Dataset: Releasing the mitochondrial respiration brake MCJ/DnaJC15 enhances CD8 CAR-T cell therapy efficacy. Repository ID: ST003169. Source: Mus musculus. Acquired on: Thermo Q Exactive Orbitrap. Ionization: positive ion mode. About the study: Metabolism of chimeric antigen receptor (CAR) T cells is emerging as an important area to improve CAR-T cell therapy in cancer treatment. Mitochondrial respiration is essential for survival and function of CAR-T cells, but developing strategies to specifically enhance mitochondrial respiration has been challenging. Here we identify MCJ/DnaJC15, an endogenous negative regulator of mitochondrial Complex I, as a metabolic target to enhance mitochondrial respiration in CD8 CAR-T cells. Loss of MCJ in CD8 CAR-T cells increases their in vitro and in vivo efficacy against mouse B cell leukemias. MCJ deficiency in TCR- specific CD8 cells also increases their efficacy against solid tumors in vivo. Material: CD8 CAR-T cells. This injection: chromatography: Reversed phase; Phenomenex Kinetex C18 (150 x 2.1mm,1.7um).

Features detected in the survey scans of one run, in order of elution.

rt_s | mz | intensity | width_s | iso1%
125 | 175.148 | 7.2e4 | 2 | -
125 | 772.584 | 6.7e4 | 2 | -
125 | 183.988 | 4.7e4 | 2 | -
125 | 94.045 | 4.7e4 | 2 | -
125 | 430.251 | 4.6e4 | 4 | -
125 | 85.507 | 4.5e4 | 18 | -
125 | 800.581 | 3.9e5 | 15 | -
125 | 255.159 | 1.9e5 | 3 | -
125 | 324.202 | 1.7e5 | 4 | -
125 | 213.147 | 1.7e5 | 6 | -
125 | 862.544 | 1.1e5 | 14 | -
125 | 678.435 | 8.0e4 | 11 | -
125 | 782.532 | 7.6e4 | 1 | -
125 | 727.547 | 6.8e4 | 7 | -
125 | 835.594 | 6.8e4 | 10 | -
125 | 320.295 | 6.6e4 | 2 | -
125 | 771.610 | 6.6e4 | 7 | 76
125 | 493.353 | 6.2e4 | 3 | -
125 | 112.520 | 6.0e4 | 3 | -
125 | 537.379 | 5.8e4 | 2 | -
125 | 384.325 | 5.6e4 | 2 | -
126 | 450.322 | 5.1e5 | 4 | 26
126 | 199.029 | 2.1e5 | 25 | -
126 | 157.122 | 1.2e5 | 4 | -
126 | 528.309 | 5.9e4 | 2 | -
126 | 297.242 | 1.1e5 | 20 | -
126 | 223.169 | 9.0e4 | 6 | -
126 | 341.262 | 5.3e4 | 2 | -
126 | 480.309 | 5.0e4 | 2 | -
126 | 185.154 | 3.7e4 | 2 | -
126 | 113.071 | 2.5e5 | 2 | -
126 | 831.576 | 1.8e5 | 14 | -
126 | 109.065 | 1.1e5 | 3 | -
126 | 90.008 | 1.0e5 | 2 | -
126 | 297.170 | 9.3e4 | 3 | -
126 | 625.391 | 9.3e4 | 11 | -
126 | 500.380 | 6.3e4 | 2 | -
126 | 165.127 | 5.7e4 | 2 | -
126 | 582.367 | 5.0e4 | 4 | -
126 | 848.563 | 4.3e4 | 2 | -
126 | 295.227 | 6.6e5 | 3 | 22
126 | 353.230 | 6.5e5 | 3 | 20
126 | 279.093 | 5.0e5 | 3 | 18
126 | 151.112 | 2.3e5 | 4 | -
126 | 258.279 | 1.5e5 | 3 | -
126 | 291.217 | 1.2e5 | 3 | -
126 | 259.094 | 1.1e5 | 3 | -
126 | 256.300 | 8.3e4 | 2 | -
126 | 228.269 | 7.3e4 | 9 | -
126 | 348.274 | 6.1e4 | 1 | -
126 | 132.102 | 5.5e4 | 12 | -
126 | 518.288 | 5.1e4 | 2 | -
126 | 387.180 | 4.9e4 | 2 | -
127 | 770.561 | 3.2e5 | 25 | -
127 | 251.125 | 3.2e5 | 3 | -
127 | 338.217 | 3.1e5 | 3 | -
127 | 151.075 | 2.2e5 | 4 | -
127 | 879.543 | 1.2e5 | 16 | -
127 | 314.241 | 1.1e5 | 3 | -
127 | 277.180 | 1.1e5 | 2 | -
127 | 343.173 | 1.0e5 | 3 | -
127 | 271.227 | 6.1e4 | 1 | -
127 | 167.107 | 5.5e4 | 2 | -
127 | 175.112 | 5.4e4 | 1 | -
127 | 81.395 | 4.1e4 | 2 | -
127 | 229.143 | 2.7e5 | 3 | -
127 | 192.138 | 1.1e5 | 3 | -
127 | 769.594 | 8.7e4 | 12 | -
127 | 343.267 | 8.2e4 | 14 | -
127 | 494.288 | 8.1e4 | 4 | -
127 | 786.655 | 7.4e4 | 12 | -
127 | 213.600 | 6.2e4 | 2 | -
127 | 277.216 | 5.9e4 | 3 | -
127 | 374.342 | 5.3e4 | 5 | -
127 | 566.400 | 4.8e4 | 2 | -
127 | 346.310 | 1.9e5 | 10 | 25
127 | 123.080 | 5.5e4 | 4 | -
127 | 267.196 | 5.4e4 | 6 | -
127 | 87.401 | 5.3e4 | 13 | -
127 | 744.555 | 2.5e5 | 27 | -
127 | 444.368 | 1.9e5 | 3 | 33
127 | 344.289 | 1.0e5 | 16 | -
127 | 139.112 | 8.3e4 | 6 | -
127 | 522.374 | 7.1e4 | 2 | -
127 | 772.585 | 5.6e4 | 6 | -
127 | 165.091 | 5.1e4 | 2 | -
127 | 215.164 | 5.1e4 | 2 | -
127 | 355.278 | 4.6e4 | 6 | -
128 | 348.202 | 2.0e5 | 3 | -
128 | 701.532 | 8.7e4 | 19 | -
128 | 357.803 | 6.0e4 | 2 | -
128 | 339.221 | 5.0e4 | 2 | -
128 | 187.126 | 4.6e4 | 13 | -
128 | 300.290 | 6.3e5 | 3 | 21
128 | 277.201 | 3.0e5 | 3 | -
128 | 294.228 | 2.9e5 | 3 | -
128 | 113.060 | 2.4e5 | 3 | -
128 | 287.149 | 1.5e5 | 3 | -
128 | 332.207 | 1.4e5 | 3 | -
128 | 311.185 | 1.3e5 | 3 | -
